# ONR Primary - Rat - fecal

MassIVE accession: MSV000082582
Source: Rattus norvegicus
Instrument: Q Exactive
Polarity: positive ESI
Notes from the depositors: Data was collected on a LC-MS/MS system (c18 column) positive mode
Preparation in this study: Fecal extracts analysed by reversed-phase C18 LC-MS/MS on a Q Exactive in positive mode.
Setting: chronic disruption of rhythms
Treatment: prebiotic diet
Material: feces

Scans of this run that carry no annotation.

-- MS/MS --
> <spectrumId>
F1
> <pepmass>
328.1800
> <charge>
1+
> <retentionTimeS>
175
       m/z norm. int.
   70.0661          4
  126.0920          5
  127.0953          6
  163.1128         17
  180.1397          6
  192.1394          5
  198.1496         18
  210.1493        100
  264.8744          8
  280.1551          7

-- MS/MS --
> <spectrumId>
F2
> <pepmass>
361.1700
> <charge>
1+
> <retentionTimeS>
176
       m/z norm. int.
   51.0387          3
  139.0581          4
  148.0736         33
  165.0930          4
  172.9866          4
  191.1167          5
  193.0472          5
  233.1261          6
  234.1087          5
  235.1039          4
  361.1733        100

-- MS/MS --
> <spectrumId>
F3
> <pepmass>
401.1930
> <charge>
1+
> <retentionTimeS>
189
       m/z norm. int.
   71.9617          3
   72.0812          6
   86.0967          4
  120.0808          6
  171.1152          5
  218.2286          5
  240.7426          5
  276.1339          7
  297.0100          4
  383.2238          6
  401.1918        100

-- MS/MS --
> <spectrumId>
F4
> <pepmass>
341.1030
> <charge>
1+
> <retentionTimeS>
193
       m/z norm. int.
   83.0859          3
   86.0969          2
   89.0600          3
  126.0914         12
  161.0968          2
  182.0370          2
  201.0910         15
  223.1125          3
  224.1179          2
  241.1203         58
  242.1234          3
  259.1307        100
  260.1340         13
  281.1536         21

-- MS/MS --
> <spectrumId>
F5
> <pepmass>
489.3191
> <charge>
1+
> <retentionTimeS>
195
       m/z norm. int.
   81.9332         48
   84.0813         58
   86.0969        100
  134.9024         47
  367.6762         59
  471.3117         83

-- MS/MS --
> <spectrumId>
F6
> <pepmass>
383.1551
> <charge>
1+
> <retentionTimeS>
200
       m/z norm. int.
  103.9111          5
  114.8893          5
  226.0453        100
  248.0918          5
  271.7559          6
  278.9662          5
  286.7386          5
  383.1567         97

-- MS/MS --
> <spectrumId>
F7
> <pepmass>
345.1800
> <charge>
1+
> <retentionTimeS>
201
       m/z norm. int.
   70.0654          3
  107.0856          2
  121.0651          3
  144.1016          4
  146.1544          3
  178.0842         11
  190.0840         23
  202.0837          7
  281.0703          5
  283.2662          4
  327.1679        100
  328.1714         14
  345.1759         61

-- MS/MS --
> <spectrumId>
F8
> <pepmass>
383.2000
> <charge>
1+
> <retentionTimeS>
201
       m/z norm. int.
  119.0856          6
  139.0843          5
  180.1013         43
  226.0457        100
  351.1293          6
  383.2056         87

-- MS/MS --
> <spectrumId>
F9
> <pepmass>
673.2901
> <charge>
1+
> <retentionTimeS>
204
       m/z norm. int.
   70.0659          1
   83.0856          1
  164.0710          2
  180.1018          1
  187.1019          1
  271.1439          4
  285.1598          5
  317.3936          1
  343.1654         38
  344.1735        100
  345.1764          8
  469.2582          2
  548.2017          4
  582.6249          1
  673.2877         11

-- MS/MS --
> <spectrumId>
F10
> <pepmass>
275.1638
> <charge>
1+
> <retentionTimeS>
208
       m/z norm. int.
   81.0703          6
   95.0857          9
   97.0652          6
  105.0705          6
  107.0494         48
  109.1011         32
  119.0864          9
  121.0654          6
  131.0853          8
  133.0649         34
  145.1017          9
  147.0804         72
  147.1175          8
  159.0805         25
  173.0961         22
  229.1227          6
  229.1588         37
  275.1668        100

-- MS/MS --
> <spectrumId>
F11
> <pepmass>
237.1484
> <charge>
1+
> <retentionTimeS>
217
       m/z norm. int.
   81.0702         10
   93.0701         18
   95.0859         18
  107.0494          7
  121.0650          8
  121.1012          8
  131.0855          9
  135.0807         69
  145.1016          8
  159.1174          8
  177.1275         39
  181.0862        100
  191.1430         23
  201.1285          7
  205.0988         20
  214.1041         20
  219.1391         30
  237.1465         76

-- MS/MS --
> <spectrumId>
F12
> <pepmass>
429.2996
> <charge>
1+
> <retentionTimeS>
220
       m/z norm. int.
   69.0706         33
   81.0701         46
   93.0705         30
   95.0861         33
   99.0807         41
  105.0702         12
  107.0860         27
  109.1014         71
  121.1017         33
  133.1016         12
  135.1174         12
  233.1189         23
  247.1340         34
  275.1642         20
  313.2166         22
  393.2809         27
  411.2895         51
  429.3032        100

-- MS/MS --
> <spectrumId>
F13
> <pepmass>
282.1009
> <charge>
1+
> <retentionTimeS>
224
       m/z norm. int.
   69.0704          4
   79.0549          4
   85.0649          4
  105.0699          5
  107.0851          4
  119.0859          4
  131.0854          4
  143.0862          4
  147.0805          4
  159.1169          4
  161.0968          4
  185.0485          3
  207.1016         22
  223.0642          7
  241.0747         52
  259.0854        100
  263.1658          5
  277.0959         52

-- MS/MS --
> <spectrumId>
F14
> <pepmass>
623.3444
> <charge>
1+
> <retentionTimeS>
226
       m/z norm. int.
   98.8593          8
  128.1647          7
  140.0685         16
  180.1022         11
  273.2005          7
  295.8932          8
  301.1548         15
  343.1643         54
  344.1736        100
  345.1791         10
  466.2342         61
  467.2440         10
  468.2498         17
  591.3198         37

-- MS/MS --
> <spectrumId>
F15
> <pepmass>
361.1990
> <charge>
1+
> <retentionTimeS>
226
       m/z norm. int.
   69.8836          2
   90.0800          2
  135.1166          2
  319.1882        100
  320.1903         38
  343.1530          4
  361.1992         44

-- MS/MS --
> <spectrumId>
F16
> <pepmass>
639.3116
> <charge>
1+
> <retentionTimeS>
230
       m/z norm. int.
  212.0662         61
  224.0663         83
  225.0705          3
  277.3477          2
  337.1494          2
  345.1555        100
  346.1592         11
  389.1456         51
  390.1487          6
  470.2397         17
  514.2296         32
  515.2340          2
  639.3126          8

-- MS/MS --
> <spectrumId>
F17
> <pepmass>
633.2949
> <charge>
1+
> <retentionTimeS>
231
       m/z norm. int.
  116.9298          2
  134.0963          3
  173.0144          2
  224.0597          9
  236.0597          4
  238.7811          2
  254.0706          9
  291.7504          2
  341.1168          2
  383.1281        100
  384.1320          9
  388.2986          2
  401.1387         44
  402.1436          4
  434.2020          2
  508.2116         40
  509.2168          3
  633.3011         17

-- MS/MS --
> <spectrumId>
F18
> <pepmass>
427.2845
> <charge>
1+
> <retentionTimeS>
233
       m/z norm. int.
   81.0701         75
   93.0700         24
   95.0856         30
   99.0805         50
  107.0856         28
  109.1013        100
  121.1012         23
  133.1014         21
  145.1014         24
  157.1014         25
  159.1167         24
  173.1329         19
  185.1327         19
  199.1484         18
  313.2153         21
  329.2474         80
  381.2787         27
  409.2705         37

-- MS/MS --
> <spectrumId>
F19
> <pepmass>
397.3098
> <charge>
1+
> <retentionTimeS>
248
       m/z norm. int.
   81.0702         23
   93.0700         27
   95.0857         28
  107.0858         34
  109.1013         47
  119.0858         23
  133.1015         14
  145.1013         35
  157.1014         26
  159.1172         28
  161.1328         14
  183.1171         25
  185.1327         33
  225.1645         23
  253.1954         14
  315.1935         25
  379.3013         44
  397.3154        100

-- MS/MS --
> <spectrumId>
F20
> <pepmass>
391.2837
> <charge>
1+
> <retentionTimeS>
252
       m/z norm. int.
   79.0545         20
   81.0700         14
   93.0700         60
   95.0856         47
  107.0856         14
  109.1010          5
  119.0857          6
  121.1013        100
  133.1013         12
  139.1118         81
  147.1172          5
  159.1169         14
  235.1689         10
  354.2468          9
  355.2618         13
  373.2343          6
  373.2739         12
  391.2885         52

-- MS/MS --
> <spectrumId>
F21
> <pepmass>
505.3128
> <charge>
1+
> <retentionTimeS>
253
       m/z norm. int.
   56.0305          5
  200.9120          9
  375.2510         16
  393.1931          7
  505.3085        100

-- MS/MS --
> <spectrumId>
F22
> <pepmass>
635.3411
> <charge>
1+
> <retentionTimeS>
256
       m/z norm. int.
   56.9124          1
   98.0072          2
  104.0832          2
  135.1708          2
  140.0681          9
  148.0734         19
  156.0436          2
  162.1171          1
  202.0840         45
  204.0634         13
  206.0789         26
  235.8910          2
  258.1494          2
  323.9813          2
  327.1688         14
  331.1629        100
  332.1665          4
  578.8539          2

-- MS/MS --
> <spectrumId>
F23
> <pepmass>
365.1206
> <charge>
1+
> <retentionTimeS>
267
       m/z norm. int.
   81.0701         13
   95.0856         10
  105.0698         10
  107.0858         19
  131.0858         10
  157.1014         10
  183.1179         10
  189.9629         10
  197.1317         15
  253.1948         13
  264.7086          9
  283.1701         19
  284.1328         30
  329.1740         15
  365.1248        100

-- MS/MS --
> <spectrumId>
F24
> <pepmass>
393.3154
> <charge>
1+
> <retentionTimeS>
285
       m/z norm. int.
   69.0703         16
   81.0702         26
   95.0856         42
  107.0857         15
  109.1014         32
  121.1012         26
  157.1014        100
  159.1166         15
  171.1171         32
  183.1167         34
  195.1165         40
  197.1325         44
  209.1330         73
  211.1493         29
  223.1484         45
  237.1648         36
  251.1795         27
  281.1894         29

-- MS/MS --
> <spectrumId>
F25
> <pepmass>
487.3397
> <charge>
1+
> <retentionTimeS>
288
       m/z norm. int.
   81.0701          4
   89.0237          2
   91.1029          2
   95.0855          3
  107.0858          4
  109.0652          2
  109.1008          3
  119.9762          2
  121.1017          3
  133.1011          3
  155.0191          2
  300.1683          5
  312.1982          3
  395.7986          2
  469.3354          3
  487.3387        100

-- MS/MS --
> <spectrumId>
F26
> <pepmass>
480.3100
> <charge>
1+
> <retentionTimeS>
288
       m/z norm. int.
   75.0266        100
   92.0527         24
   95.0854          5
   98.0599          3
  199.1480          5
  209.1328         10
  227.1428         17
  235.1486          4
  253.1598          4
  317.2277         21
  335.2372         30
  353.2483         12
  378.2814          4
  426.2831         14
  444.2946         17
  445.2958          4
  462.3033         21
  480.3167          4

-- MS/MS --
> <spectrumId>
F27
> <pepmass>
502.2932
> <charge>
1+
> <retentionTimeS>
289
       m/z norm. int.
   79.9241          3
  132.8253          3
  159.1171          3
  251.0231          3
  285.6925          3
  352.9983          3
  450.4982          3
  469.8362          4
  502.2951        100

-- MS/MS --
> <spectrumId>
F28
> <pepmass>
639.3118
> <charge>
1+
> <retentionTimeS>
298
       m/z norm. int.
   71.9229          4
  212.0665         40
  224.0661        100
  233.7594          4
  313.1523          6
  315.1679          7
  335.1345         24
  337.1512         26
  347.1357          6
  394.3324          4

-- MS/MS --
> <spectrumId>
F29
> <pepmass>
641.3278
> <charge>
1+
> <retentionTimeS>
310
       m/z norm. int.
  202.0844          1
  212.0457          1
  212.0660         34
  213.0704          2
  224.0661        100
  225.0693          4
  315.1679         18
  337.1499         65
  338.1536          6
  349.1508         12
  641.3295          3

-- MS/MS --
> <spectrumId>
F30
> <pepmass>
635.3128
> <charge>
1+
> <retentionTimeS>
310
       m/z norm. int.
  164.0478          5
  180.1023          5
  206.0488          4
  224.0598         22
  242.0706          7
  254.0702          4
  331.1373         22
  343.1418         14
  349.1439        100
  350.1488          7
  361.1425          4
  367.1549         30
  368.1567          2
  372.1590          3
  385.1424          7
  456.2178          9
  510.2287         13
  635.3174          7

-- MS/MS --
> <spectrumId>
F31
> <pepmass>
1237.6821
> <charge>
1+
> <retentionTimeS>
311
       m/z norm. int.
  148.0734         15
  184.0740          1
  202.0841         64
  203.0871          3
  212.0662         18
  224.0662         96
  225.0691          3
  315.1678        100
  316.1716          5
  327.1686         17
  337.1499         58
  338.1529          4
  349.1505         11
  619.3480          7
  620.3578          1
  641.3325         10

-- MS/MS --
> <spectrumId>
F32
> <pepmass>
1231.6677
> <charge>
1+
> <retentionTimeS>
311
       m/z norm. int.
  152.0847          4
  224.0596          6
  238.8862          4
  331.1333         15
  349.1442        100
  350.1478          6
  366.2838          5
  367.1551         48
  385.1433          7
  445.6905          4
  456.2197          7
  469.9904          4
  510.2275          9
  604.4515          5
  752.4001          4
  818.5157          5
  933.8094          6
 1180.8342          6

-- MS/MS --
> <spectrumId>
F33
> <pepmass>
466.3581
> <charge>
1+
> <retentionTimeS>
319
       m/z norm. int.
   75.0267         12
  107.0857          5
  145.1014          4
  159.1168         10
  161.1321          5
  184.0735          4
  213.1645         10
  215.1799          9
  253.1958         27
  281.2253          9
  285.1847          8
  377.2862          4
  395.2428          3
  395.2947        100
  396.2979         12
  413.3053         29
  414.3090          4
  466.3529          9

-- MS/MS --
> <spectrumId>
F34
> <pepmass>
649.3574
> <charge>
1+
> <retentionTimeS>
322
       m/z norm. int.
   67.0662          4
  140.0678          6
  148.0733         27
  190.0841         28
  202.0840        100
  232.0949          6
  281.1635          9
  313.1524         33
  315.1677         69
  325.1522          9
  327.1678         23
  374.8052          5
  412.1780          4
  492.2462          6
  617.3316         21
  618.7463          5

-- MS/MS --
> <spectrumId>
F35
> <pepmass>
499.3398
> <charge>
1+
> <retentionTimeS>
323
       m/z norm. int.
   95.0859          5
  315.1697          6
  339.3202          6
  427.3254         10
  428.3260         11
  499.3452        100

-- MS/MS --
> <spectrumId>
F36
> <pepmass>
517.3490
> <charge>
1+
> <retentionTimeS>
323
       m/z norm. int.
  395.3376          4
  431.2520          4
  499.3363          6
  517.3438        100

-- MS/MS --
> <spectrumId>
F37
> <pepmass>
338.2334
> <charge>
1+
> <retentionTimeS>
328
       m/z norm. int.
   62.0592         14
   66.9335         17
   81.0702         39
  100.1122         19
  121.1018         23
  145.1019         25
  207.8299         21
  232.9283         26
  275.2014         23
  320.2274         21
  338.2379        100

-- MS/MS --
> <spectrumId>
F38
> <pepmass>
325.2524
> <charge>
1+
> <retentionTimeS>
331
       m/z norm. int.
   81.0703          5
   95.0854          5
  105.0702          5
  107.0857          7
  109.1012          5
  119.0861          5
  145.1017         34
  147.1169         81
  148.1200          4
  159.1169         12
  165.1273          5
  197.1324          5
  199.1492         13
  211.1483          6
  213.1638          5
  215.1796          6
  307.2429         23
  325.2493        100

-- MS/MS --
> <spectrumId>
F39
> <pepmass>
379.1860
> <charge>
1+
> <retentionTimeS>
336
       m/z norm. int.
  134.9523          6
  160.8078          6
  185.1529          7
  297.6959          6
  364.7113          6
  379.1850        100

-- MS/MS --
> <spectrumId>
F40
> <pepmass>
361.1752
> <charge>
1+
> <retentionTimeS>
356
       m/z norm. int.
   54.9327          3
   62.9822          5
   81.0702          3
  137.0598         52
  320.0637          4
  321.1823         29
  343.1633         25
  361.1751        100

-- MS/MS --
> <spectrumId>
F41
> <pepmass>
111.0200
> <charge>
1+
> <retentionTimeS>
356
       m/z norm. int.
   55.0550          2
   56.9654          2
   69.0704          6
   70.0659          2
   70.9425          1
   70.9585          2
   72.9377          2
   77.9991         13
   79.0188          2
   87.0042        100
   88.0044         40
   89.0024          7
   90.9482          2
   95.0822          1
   96.0098          9
   97.0097         27
   98.0075          3
  108.1036          2

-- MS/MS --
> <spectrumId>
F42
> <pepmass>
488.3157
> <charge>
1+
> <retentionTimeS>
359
       m/z norm. int.
  214.1534          8
  422.2794          7
  488.3228        100

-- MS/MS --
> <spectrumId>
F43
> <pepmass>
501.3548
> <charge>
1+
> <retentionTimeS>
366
       m/z norm. int.
   51.0169          2
   62.9926          2
   73.9729          2
   76.0929          3
  113.9123          2
  128.1196          3
  244.7249          3
  331.2601         12
  501.3527        100

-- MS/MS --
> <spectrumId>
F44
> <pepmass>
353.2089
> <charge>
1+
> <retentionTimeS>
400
       m/z norm. int.
   80.9482         18
   81.0702          5
   90.9768          6
  158.9643          5
  208.7962          6
  251.2616          5
  300.7825          5
  333.7587          5
  353.2090        100

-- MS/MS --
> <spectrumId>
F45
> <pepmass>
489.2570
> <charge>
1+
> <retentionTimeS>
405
       m/z norm. int.
   58.9758          4
   60.0240          5
   65.0846          5
   90.9770         23
  183.0991          5
  204.8355          7
  421.2695        100
  422.2740         10
  489.2542          8

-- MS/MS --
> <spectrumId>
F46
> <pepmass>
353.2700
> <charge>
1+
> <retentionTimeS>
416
       m/z norm. int.
   80.9480         24
   90.9769         21
  141.0690          5
  158.9644          7
  353.2662        100

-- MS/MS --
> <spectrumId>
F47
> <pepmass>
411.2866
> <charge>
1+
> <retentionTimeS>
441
       m/z norm. int.
   70.0604          5
   91.9544          5
  259.1660          9
  327.2289         12
  411.2834        100

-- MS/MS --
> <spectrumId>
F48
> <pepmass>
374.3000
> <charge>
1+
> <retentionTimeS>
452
       m/z norm. int.
   69.0029          2
   90.9769          3
  151.0757         21
  374.3041        100

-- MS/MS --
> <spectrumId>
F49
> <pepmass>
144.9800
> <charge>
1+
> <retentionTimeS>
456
       m/z norm. int.
   62.9295         17
  103.9556         11
  121.9662        100
  144.9822          5

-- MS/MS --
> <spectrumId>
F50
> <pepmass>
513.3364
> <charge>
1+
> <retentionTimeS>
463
       m/z norm. int.
   54.0080          4
   88.0982          5
   89.1224          5
  168.8564          6
  179.1040         11
  361.2177         35
  513.3392        100

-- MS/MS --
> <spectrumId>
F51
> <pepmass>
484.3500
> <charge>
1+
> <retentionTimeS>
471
       m/z norm. int.
   64.9778          1
   73.0987          1
   90.9767          1
   97.1340          1
  250.1838          1
  321.2767         54
  322.2796          2
  349.2106          7
  349.6805          1
  484.3516        100

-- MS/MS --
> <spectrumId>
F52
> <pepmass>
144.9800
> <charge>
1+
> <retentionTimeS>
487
       m/z norm. int.
   62.9295         20
  103.9556         11
  120.9651          1
  121.9662        100
  122.9708          1
  144.9823          6

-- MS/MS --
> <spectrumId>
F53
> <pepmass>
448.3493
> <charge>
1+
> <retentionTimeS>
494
       m/z norm. int.
   90.9768         40
   96.9133          5
  151.0756        100
  152.0792         31
  165.0908          7
  184.8888          7
  191.1070         31
  192.1102         12
  205.1225         12
  234.0029          5
  429.3318          9

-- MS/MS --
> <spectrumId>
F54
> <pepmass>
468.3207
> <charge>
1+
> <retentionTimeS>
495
       m/z norm. int.
  105.0100          2
  172.0497          4
  173.0576          2
  184.8890          2
  213.0883          2
  319.2603         18
  468.3207        100

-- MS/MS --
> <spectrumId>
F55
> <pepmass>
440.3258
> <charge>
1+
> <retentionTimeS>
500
       m/z norm. int.
   90.9766          4
   95.0857          1
  103.8835          1
  133.1033          1
  158.0339         17
  158.9643          1
  159.0365          1
  160.0504          1
  296.8744          1
  305.2818          4
  440.3263        100

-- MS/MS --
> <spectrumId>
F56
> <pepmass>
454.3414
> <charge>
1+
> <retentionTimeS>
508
       m/z norm. int.
  136.1013          1
  172.0495         16
  182.8949          1
  213.0887          4
  305.2812         12
  454.3420        100

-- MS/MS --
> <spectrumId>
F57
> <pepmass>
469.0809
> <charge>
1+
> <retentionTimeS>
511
       m/z norm. int.
  187.0365         41
  347.9973          7
  395.2184          7
  410.3503          6
  469.0814        100

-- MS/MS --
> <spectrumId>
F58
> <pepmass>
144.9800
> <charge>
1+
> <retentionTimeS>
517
       m/z norm. int.
   62.9295         20
   80.9395          1
  103.9556         12
  121.9663        100
  122.9701          1
  144.9823          5

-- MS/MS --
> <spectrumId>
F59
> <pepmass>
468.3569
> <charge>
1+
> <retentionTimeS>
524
       m/z norm. int.
   54.0819          2
   81.8727          2
  128.9540          3
  150.1863          3
  176.1410          3
  184.8880          4
  186.0650         17
  190.8899          3
  246.2593          3
  305.2815          7
  461.1356          3
  468.3568        100

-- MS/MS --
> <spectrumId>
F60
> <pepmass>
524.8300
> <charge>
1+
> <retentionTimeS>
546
       m/z norm. int.
   64.0032          4
   79.0570          4
   90.9768          5
  184.1416          5
  184.8890        100
  252.8765         58
  310.8937          4
  320.8647         35
  469.9014          6

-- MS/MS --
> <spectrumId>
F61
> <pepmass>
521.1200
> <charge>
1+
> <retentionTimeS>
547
       m/z norm. int.
   73.0470          3
   90.9768          4
   91.0575          6
  167.0557         18
  182.0454          3
  201.9155          3
  223.0639         84
  224.1877          3
  225.0428         80
  227.0229          6
  246.3078          3
  281.0504         11
  299.0614        100
  300.0623         13
  359.4172          3

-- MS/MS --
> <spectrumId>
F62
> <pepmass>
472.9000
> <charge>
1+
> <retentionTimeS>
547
       m/z norm. int.
   64.9779        100
   90.9768         12
  125.9031          3
  146.0475          3
  184.8885          5
  200.9524         93
  266.2555          3

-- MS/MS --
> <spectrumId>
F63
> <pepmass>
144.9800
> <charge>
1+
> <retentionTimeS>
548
       m/z norm. int.
   62.9295         17
  103.9557         11
  121.9663        100
  122.9705          1
  144.9823          6

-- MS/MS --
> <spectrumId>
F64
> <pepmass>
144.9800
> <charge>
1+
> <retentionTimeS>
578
       m/z norm. int.
   62.9295         19
  103.9557         11
  121.9662        100
  122.9699          1
  144.9823          6

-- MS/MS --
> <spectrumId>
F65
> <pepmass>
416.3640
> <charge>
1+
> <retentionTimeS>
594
       m/z norm. int.
  150.0674         20
  151.0755        100
  152.0813         16
  177.0915         13
  191.1069         26
  205.1229          5
  290.1009          3
  333.2599          3
  416.3649         67

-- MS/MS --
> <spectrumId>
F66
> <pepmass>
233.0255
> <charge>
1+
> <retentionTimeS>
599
       m/z norm. int.
   50.0585          5
   87.9771         54
  104.0083        100
  105.0033          6
  147.0140         29
  193.8763          6

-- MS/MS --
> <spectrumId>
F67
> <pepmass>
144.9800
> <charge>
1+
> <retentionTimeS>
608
       m/z norm. int.
   62.9295         19
  103.9556         12
  121.9662        100
  122.9698          1
  144.9823          6

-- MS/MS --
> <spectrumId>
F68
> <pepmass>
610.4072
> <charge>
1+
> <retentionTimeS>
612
       m/z norm. int.
  194.9542          2
  345.1326          4
  457.2568         16
  569.3818        100
  570.3857         15

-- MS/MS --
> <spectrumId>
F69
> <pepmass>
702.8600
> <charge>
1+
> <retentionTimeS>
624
       m/z norm. int.
   68.0108          4
   90.9767         58
  158.9642         72
  176.8665          5
  226.9517        100
  244.7888          5
  362.9272          6
  381.1931          6

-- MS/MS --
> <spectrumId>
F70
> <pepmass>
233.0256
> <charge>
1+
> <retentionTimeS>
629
       m/z norm. int.
   87.0202          6
   87.9771         64
  104.0084        100
  147.0141         27
  148.8755          7
  228.0324          6

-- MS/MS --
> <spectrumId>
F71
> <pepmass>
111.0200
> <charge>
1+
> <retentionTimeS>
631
       m/z norm. int.
   55.0548         49
   69.0451         93
   70.0294         45
   70.0657         59
   71.0717         50
   83.0607         53
   88.0047        100

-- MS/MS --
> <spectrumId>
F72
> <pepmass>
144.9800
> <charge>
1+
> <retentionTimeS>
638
       m/z norm. int.
   62.9295         18
  103.9556         12
  121.9662        100
  122.9699          1
  144.9822          7

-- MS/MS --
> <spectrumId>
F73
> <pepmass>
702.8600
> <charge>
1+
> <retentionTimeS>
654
       m/z norm. int.
   90.9767         50
  105.1027          4
  140.8406          4
  158.9643         45
  208.8146          4
  222.9324          4
  226.9516        100
  335.0456          5
  362.9260          6

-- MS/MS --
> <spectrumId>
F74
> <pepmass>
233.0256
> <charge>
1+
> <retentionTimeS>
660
       m/z norm. int.
   87.9769         64
  104.0083        100
  105.0038         13
  111.9445          7
  135.0802          8
  138.1356          6
  147.0142         33
  161.1953          6
  174.1281         13
